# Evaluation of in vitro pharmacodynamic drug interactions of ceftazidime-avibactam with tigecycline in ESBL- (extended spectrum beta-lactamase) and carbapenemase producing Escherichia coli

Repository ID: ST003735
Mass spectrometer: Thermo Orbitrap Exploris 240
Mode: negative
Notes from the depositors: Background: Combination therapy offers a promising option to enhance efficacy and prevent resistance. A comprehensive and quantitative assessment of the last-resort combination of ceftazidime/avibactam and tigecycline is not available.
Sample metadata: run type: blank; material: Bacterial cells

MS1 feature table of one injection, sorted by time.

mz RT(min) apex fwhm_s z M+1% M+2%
134.8651 5.95 1.8e6 14 - - -
83.0252 5.95 6.8e5 14 - - -
228.8670 5.95 1.1e5 54 - - -
176.8263 5.95 9.3e4 9 - - -
179.0383 5.95 8.1e4 4 - - -
224.8713 5.96 6.6e5 72 1 10 -
232.7568 5.96 6.9e4 17 - - -
91.0302 5.97 7.6e4 6 - - -
168.8364 5.98 1.0e6 7 - - -
232.9755 5.98 9.5e4 48 - - -
146.9661 5.99 1.0e6 12 - - -
226.8702 5.99 2.3e5 69 - - -
125.8998 6.00 1.7e5 8 - - -
134.8652 6.02 1.8e6 3 - - -
222.8744 6.02 7.8e5 68 - - -
176.8263 6.02 1.2e5 4 - - -
123.9022 6.03 5.2e5 19 - - -
231.9786 6.03 1.6e5 88 - - -
168.8364 6.04 1.2e6 4 - - -
125.9004 6.04 2.0e5 5 - - -
141.0171 6.05 1.2e6 7 - - -
136.8634 6.05 1.1e6 9 - - -
171.8344 6.05 1.1e5 14 - - -
179.0383 6.06 9.9e4 5 - - -
127.8975 6.08 8.3e4 92 - - -
274.7160 6.09 2.5e5 7 - - -
176.8263 6.09 1.5e5 5 - - -
101.0245 6.09 9.4e4 16 - - -
239.8048 6.09 8.0e4 6 - - -
168.8364 6.10 1.5e6 4 - - -
136.8634 6.10 1.0e6 4 - - -
178.8156 6.10 7.0e5 7 - - -
276.7137 6.10 5.4e5 7 - - -
278.7115 6.10 5.0e5 7 - - -
176.8175 6.10 4.7e5 7 - - -
267.7481 6.10 2.7e5 6 - - -
280.7092 6.10 2.0e5 7 - - -
269.7460 6.10 1.7e5 7 - - -
265.7501 6.10 1.1e5 7 - - -
182.8108 6.10 6.5e4 7 - - -
214.7835 6.11 8.5e4 6 - - -
241.8023 6.12 1.2e5 7 - - -
243.7999 6.12 8.2e4 7 - - -
216.7808 6.12 6.7e4 7 - - -
180.8132 6.13 2.3e5 6 - - -
216.9254 6.13 1.1e5 46 - - -
218.9223 6.13 9.3e4 42 - - -
61.9884 6.14 1.9e6 4 - - -
156.9910 6.14 5.2e5 14 - - -
125.9001 6.14 2.0e5 7 - - -
221.7938 6.14 6.1e4 9 - - -
176.8263 6.15 1.9e5 2 - - -
236.9714 6.15 1.6e5 85 - - -
158.9108 6.15 1.1e5 129 - - -
171.8344 6.17 1.7e5 6 - - -
146.9661 6.18 7.7e5 5 - - -
89.0245 6.18 6.4e5 23 - - -
83.0252 6.18 4.7e5 4 - - -
125.9003 6.18 2.3e5 4 - - -
197.8583 6.18 5.9e4 21 - - -
234.9759 6.19 3.8e5 88 - - -
185.8962 6.19 7.3e4 39 - - -
141.0171 6.20 1.3e6 9 - - -
73.0296 6.20 4.1e5 6 - - -
106.0412 6.21 4.3e5 3 - - -
200.8505 6.21 2.1e5 37 - - -
222.8040 6.21 7.8e4 51 - - -
203.8452 6.23 1.4e5 41 - - -
123.9023 6.24 6.2e5 19 - - -
172.8322 6.24 4.3e5 27 - - -
203.8534 6.24 9.4e4 23 - - -
199.8494 6.25 1.3e6 41 - - -
201.8484 6.25 8.5e5 42 - - -
199.8511 6.25 8.2e5 37 - - -
125.9000 6.25 2.2e5 4 - - -
173.8314 6.25 1.8e5 13 - - -
221.8078 6.25 6.1e4 7 - - -
194.8779 6.26 6.5e4 27 - - -
176.8263 6.28 2.6e5 7 - - -
192.8809 6.28 5.6e4 21 - - -
173.8314 6.30 2.1e5 4 - - -
130.0875 6.30 6.3e4 107 - - -
226.8701 6.31 1.3e5 6 - - -
106.0412 6.32 4.9e5 4 - - -
198.8534 6.32 3.1e5 30 - - -
171.8344 6.34 2.5e5 9 - - -
179.0383 6.37 9.0e4 22 - - -
147.9467 6.38 1.8e5 32 - - -
223.7914 6.38 8.5e4 32 - - -
141.0171 6.39 1.4e6 16 - - -
136.8634 6.39 1.3e6 17 - - -
171.8343 6.39 2.5e5 3 - - -
61.9884 6.40 1.9e6 4 - - -
123.9022 6.40 6.3e5 4 - - -
156.9910 6.40 6.0e5 45 - - -
125.9000 6.40 2.3e5 11 - - -
175.8285 6.40 8.5e4 15 - - -
316.7267 6.41 1.9e5 115 - - -
61.9884 6.42 1.8e6 6 - - -
312.7313 6.42 6.2e5 141 1 4 74
170.8361 6.42 1.1e5 4 - - -
136.8633 6.43 1.3e6 4 - - -
310.7334 6.43 3.6e5 127 - - -
106.0412 6.45 6.9e5 2 - - -
123.9022 6.45 5.9e5 6 - - -
91.0302 6.45 1.3e5 7 - - -
107.0364 6.45 6.2e4 3 - - -
89.0245 6.47 6.4e5 36 - - -
127.8975 6.47 1.0e5 24 - - -
175.8284 6.47 9.5e4 5 - - -
73.0296 6.49 5.7e5 7 - - -
136.8633 6.50 1.4e6 2 - - -
171.8343 6.50 3.0e5 6 - - -
170.8287 6.50 6.6e4 32 - - -
125.9001 6.51 2.4e5 7 - - -
73.0296 6.54 5.0e5 2 - - -
176.8263 6.55 4.0e5 22 - - -
136.8633 6.56 1.4e6 6 - - -
106.0412 6.58 5.1e5 3 - - -
125.9000 6.58 2.1e5 6 - - -
221.8748 6.58 9.5e4 19 - - -
223.8725 6.58 5.9e4 18 - - -
123.9022 6.61 6.4e5 9 - - -
91.0302 6.62 6.7e4 4 - - -
146.9661 6.65 5.4e5 5 - - -
61.9884 6.66 1.7e6 21 - - -
83.0252 6.67 6.8e5 37 - - -
223.8041 6.67 7.0e4 4 - - -
187.8612 6.67 5.9e4 19 - - -
294.8704 6.68 6.0e4 3 - - -
61.0206 6.69 6.3e4 6 - - -
176.8263 6.70 3.6e5 6 - - -
125.8998 6.71 2.4e5 10 - - -
198.8509 6.71 8.3e4 26 - - -
194.8558 6.73 3.4e5 28 - - -
146.9661 6.74 5.8e5 4 - - -
73.0296 6.76 7.2e5 4 1 3 -
196.8530 6.77 2.2e5 29 - - -
223.8058 6.78 5.6e4 5 - - -
106.0412 6.79 8.8e5 5 1 5 -
123.9022 6.79 5.7e5 6 - - -
136.8633 6.80 1.7e6 12 - - -
165.0195 6.81 1.5e5 10 - - -
73.0296 6.83 6.9e5 8 - - -
123.9022 6.88 5.9e5 2 - - -
91.0302 6.88 1.5e5 13 - - -
106.0412 6.89 1.4e6 2 1 4 -
83.0252 6.89 9.4e5 10 1 4 -
65.0146 6.89 6.4e5 9 1 3 -
109.0409 6.89 1.9e5 10 - - -
119.9471 6.89 1.3e5 32 - - -
124.0518 6.89 1.1e5 4 - - -
145.0521 6.89 1.1e5 9 - - -
92.0255 6.89 9.6e4 6 - - -
130.0412 6.89 9.2e4 4 - - -
107.0364 6.89 7.6e4 4 - - -
65.9986 6.89 7.1e4 2 - - -
120.0569 6.89 6.7e4 9 - - -
90.0098 6.89 6.7e4 4 - - -
131.0363 6.89 6.3e4 2 - - -
118.0412 6.89 5.8e4 4 - - -
148.0518 6.89 5.6e4 9 - - -
146.9661 6.90 4.9e5 19 - - -
136.8633 6.91 1.7e6 9 - - -
138.8603 6.91 3.2e5 86 - - -
123.9022 6.92 5.9e5 4 - - -
132.8646 6.92 5.8e4 6 - - -
171.0677 6.93 6.3e4 11 - - -
208.9348 6.94 6.7e4 14 - - -
106.0412 6.95 9.7e5 4 - - -
116.9287 6.95 9.4e4 21 - - -
203.9397 6.96 2.4e5 4 - - -
205.9376 6.96 1.2e5 6 - - -
194.9739 6.96 8.3e4 3 - - -
294.8703 6.96 5.8e4 4 - - -
73.0296 6.97 7.1e5 21 - - -
194.9060 6.97 7.6e4 6 - - -
160.8422 6.97 7.3e4 27 - - -
61.0181 6.98 1.9e6 4 - - -
123.9022 6.98 5.9e5 3 - - -
173.8290 6.98 5.1e5 19 - - -
132.0569 6.98 1.2e5 9 - - -
92.9281 6.98 7.1e4 13 - - -
175.8261 6.98 6.4e4 9 - - -
157.0522 6.98 6.4e4 11 - - -
159.0678 6.98 5.7e4 7 - - -
134.8948 7.00 2.3e5 16 - - -
103.0402 7.00 8.0e4 5 - - -
136.8633 7.01 1.7e6 4 - - -
172.9581 7.01 9.0e4 53 - - -
170.8285 7.04 8.2e4 5 - - -
171.8341 7.05 3.8e5 4 - - -
155.8744 7.05 1.0e5 93 - - -
202.9876 7.07 1.0e5 16 - - -
156.9911 7.08 6.5e5 11 - - -
226.9542 7.09 7.7e4 51 - - -
168.8338 7.11 1.2e5 4 - - -
171.8344 7.12 4.9e5 5 - - -
125.9004 7.13 3.2e5 7 - - -
136.8634 7.14 1.6e6 9 - - -
61.9884 7.14 1.5e6 8 - - -
127.8975 7.14 1.4e5 14 - - -
223.7913 7.14 6.2e4 8 - - -
198.8534 7.15 1.7e5 9 - - -
160.9078 7.15 5.8e4 13 - - -
89.0245 7.16 6.9e5 9 - - -
61.9884 7.17 1.5e6 3 - - -
123.9022 7.18 1.1e6 6 - - -
61.0206 7.18 6.4e4 5 - - -
184.9190 7.19 1.3e5 13 - - -
158.9108 7.19 9.2e4 23 - - -
116.9726 7.19 6.8e4 33 - - -
199.8494 7.21 7.7e5 21 - - -
243.9672 7.21 1.5e5 53 1 15 -
241.9731 7.21 1.3e5 54 - - -
179.0383 7.21 1.2e5 49 - - -
203.8452 7.21 1.0e5 19 - - -
222.8745 7.21 8.4e4 17 - - -
60.0175 7.21 7.2e4 2 - - -
61.9884 7.24 1.6e6 4 - - -
158.9892 7.24 9.6e4 104 - - -
224.8713 7.24 7.1e4 16 - - -
276.9365 7.24 5.9e4 18 - - -
231.9787 7.25 2.1e5 61 - - -
198.8534 7.25 2.0e5 13 - - -
216.9254 7.25 1.7e5 26 - - -
218.9223 7.25 1.7e5 26 - - -
192.8809 7.25 1.0e5 20 - - -
185.8963 7.25 6.3e4 13 - - -
156.9911 7.27 1.1e6 13 - - -
170.8290 7.27 8.3e4 9 - - -
242.9666 7.28 1.2e6 56 - - -
244.9654 7.28 7.4e5 55 - - -
171.8344 7.28 5.0e5 11 - - -
199.8513 7.28 4.6e5 21 - - -
125.9004 7.28 4.4e5 11 - - -
91.0303 7.28 7.8e4 14 - - -
322.9730 7.28 6.7e4 18 - - -
201.8484 7.29 4.9e5 21 - - -
194.8779 7.30 1.2e5 24 - - -
179.0383 7.30 1.0e5 7 - - -
158.9095 7.30 7.8e4 20 - - -
220.9210 7.30 6.9e4 11 - - -
61.9884 7.31 1.7e6 5 - - -
218.0066 7.31 8.2e4 68 - - -
146.9662 7.33 4.1e5 11 - - -
123.9023 7.34 1.0e6 6 - - -
175.8285 7.34 1.7e5 23 - - -
200.8505 7.34 1.3e5 21 - - -
245.9687 7.34 5.7e4 46 - - -
125.9003 7.36 3.6e5 4 - - -
223.7911 7.37 6.2e4 8 - - -
136.8634 7.38 1.6e6 3 - - -
171.8344 7.39 5.5e5 11 - - -
73.0296 7.39 3.1e5 7 - - -
229.7911 7.39 1.4e5 106 - - -
170.8635 7.39 6.0e4 30 - - -
175.8285 7.40 2.0e5 8 - - -
194.8559 7.40 1.3e5 4 - - -
170.8373 7.40 9.4e4 7 - - -
174.8324 7.40 8.7e4 13 - - -
87.0088 7.41 1.6e5 66 - - -
189.8583 7.41 1.2e5 7 - - -
196.8532 7.41 8.1e4 4 - - -
220.0837 7.41 7.0e4 188 - - -
179.0383 7.42 1.2e5 25 - - -
170.8285 7.42 8.4e4 9 - - -
245.8948 7.42 6.6e4 6 - - -
259.8163 7.43 8.4e5 5 - - -
261.8925 7.43 8.2e5 5 - - -
263.8895 7.43 5.7e5 5 - - -
367.8930 7.43 5.7e5 5 - - -
365.8959 7.43 5.7e5 5 - - -
299.8663 7.43 4.4e5 5 - - -
297.8692 7.43 4.3e5 5 - - -
219.8455 7.43 3.1e5 4 - - -
369.8900 7.43 1.9e5 4 - - -
261.8134 7.43 1.5e5 4 - - -
301.8633 7.43 1.5e5 4 - - -
220.9212 7.43 7.1e4 7 - - -
191.8585 7.43 6.4e4 2 - - -
162.8393 7.44 1.2e6 3 1 3 34
221.8426 7.44 2.0e5 5 - - -
127.8975 7.44 1.8e5 15 - - -
256.8221 7.44 1.7e5 5 - - -
153.8688 7.44 1.6e5 4 - - -
155.8658 7.44 1.6e5 4 - - -
253.8269 7.44 1.5e5 4 - - -
265.8866 7.44 1.1e5 4 - - -
119.9471 7.44 1.0e5 10 - - -
91.0303 7.44 6.6e4 19 - - -
158.8469 7.44 6.6e4 5 - - -
192.9588 7.44 6.5e4 8 - - -
201.8022 7.45 1.6e6 4 1 2 8
160.8422 7.45 1.1e6 3 1 6 10
171.8319 7.45 1.1e6 7 - - -
176.8263 7.45 8.3e5 30 - - -
193.8158 7.45 7.8e5 4 - - -
209.9492 7.45 3.5e5 4 1 18 13
134.8948 7.45 3.0e5 4 - - -
108.9021 7.45 7.1e4 6 - - -
219.8554 7.45 5.6e4 4 - - -
123.9022 7.47 1.4e6 4 - - -
136.8633 7.47 1.2e6 3 - - -
125.9004 7.47 5.3e5 7 - - -
173.8291 7.47 3.7e5 7 - - -
125.8993 7.47 3.1e5 7 - - -
243.8995 7.47 1.5e5 7 - - -
189.8615 7.47 1.4e5 4 - - -
92.9281 7.47 1.0e5 6 - - -
178.8233 7.47 1.0e5 29 - - -
216.8805 7.47 9.0e4 5 - - -
191.8589 7.47 8.4e4 2 - - -
94.9252 7.47 7.9e4 5 - - -
269.2123 7.47 7.9e4 137 - - -
250.1451 7.47 5.6e4 14 - - -
89.0245 7.48 7.9e5 16 - - -
83.0252 7.48 4.5e5 28 - - -
258.8190 7.48 1.7e5 5 1 19 -
221.8060 7.48 6.4e4 12 - - -
187.8612 7.49 1.9e5 7 - - -
196.8531 7.50 1.1e5 2 - - -
195.8554 7.51 1.9e6 2 - - -
230.7664 7.51 1.6e6 2 - - -
201.8484 7.51 3.7e5 2 - - -
170.8295 7.51 9.2e4 4 - - -
146.9661 7.52 8.0e5 2 - - -
73.0296 7.52 3.0e5 7 - - -
129.0559 7.52 1.1e5 145 - - -
203.8452 7.52 6.1e4 3 - - -
157.9944 7.53 6.6e4 46 - - -
98.9069 7.55 6.7e4 21 - - -
203.8535 7.56 1.1e5 21 - - -
147.9467 7.57 2.7e5 4 - - -
182.9551 7.57 9.0e4 22 - - -
246.8484 7.57 8.1e4 21 - - -
156.9910 7.58 1.2e6 39 - - -
158.9107 7.58 1.0e5 24 - - -
180.9237 7.59 1.9e6 22 - - -
278.8221 7.59 3.3e5 19 - - -
112.9226 7.59 1.0e5 27 - - -
191.8351 7.59 9.5e4 20 - - -
236.7591 7.60 1.2e6 22 - - -
217.0032 7.60 1.2e6 102 - - -
136.8634 7.60 8.2e5 9 - - -
182.9217 7.60 8.1e5 22 - - -
336.7761 7.60 5.3e5 19 - - -
184.9189 7.60 2.5e5 23 - - -
280.8198 7.61 4.5e5 18 - - -
282.8175 7.61 2.5e5 19 - - -
322.9729 7.61 6.9e4 24 - - -
187.8397 7.63 3.3e5 19 - - -
238.7568 7.63 2.3e5 23 - - -
162.9401 7.63 1.8e5 21 - - -
142.9754 7.63 1.5e5 77 - - -
147.9467 7.64 3.1e5 6 - - -
161.8851 7.64 1.8e5 7 - - -
240.8757 7.64 5.9e4 19 - - -
136.9671 7.65 5.8e4 21 - - -
89.0245 7.66 8.8e5 4 - - -
156.9125 7.66 2.7e5 76 - - -
75.0088 7.66 1.8e5 74 - - -
163.8823 7.68 9.2e4 16 - - -
271.8543 7.69 4.7e5 19 - - -
161.8850 7.69 2.0e5 6 - - -
103.9568 7.69 1.0e5 21 - - -
204.9681 7.69 9.4e4 17 - - -
114.9364 7.69 7.1e4 11 - - -
284.8151 7.69 6.7e4 18 - - -
332.6604 7.70 1.7e5 19 - - -
330.6627 7.70 1.7e5 19 - - -
213.8824 7.70 1.6e5 16 - - -
278.7114 7.70 1.1e5 19 - - -
89.0245 7.71 8.8e5 7 - - -
211.8842 7.71 1.7e5 17 - - -
334.6579 7.71 1.1e5 19 - - -
180.8130 7.71 5.6e4 24 - - -
149.9449 7.72 1.3e5 21 - - -
293.9009 7.73 1.0e5 16 - - -
340.7719 7.73 9.1e4 19 - - -
123.9022 7.75 4.1e5 4 - - -
338.7739 7.75 3.0e5 19 - - -
236.8793 7.75 3.0e5 19 1 5 91
273.8520 7.75 1.8e5 19 - - -
119.0351 7.75 8.1e4 54 - - -
648.3388 7.75 6.3e4 21 - - -
158.9094 7.75 5.9e4 25 - - -
114.9363 7.75 5.6e4 3 - - -
269.8896 7.76 6.5e5 18 1 6 99
159.8870 7.76 5.9e5 17 - - -
234.9759 7.76 5.9e5 73 - - -
269.8563 7.76 4.3e5 20 - - -
161.8850 7.76 1.7e5 4 - - -
273.8860 7.76 1.4e5 17 - - -
360.8209 7.76 1.1e5 16 - - -
295.8990 7.76 1.0e5 17 - - -
171.9579 7.76 1.0e5 15 - - -
91.0302 7.76 6.3e4 6 - - -
259.7831 7.76 6.2e4 16 - - -
334.7781 7.77 3.5e5 19 - - -
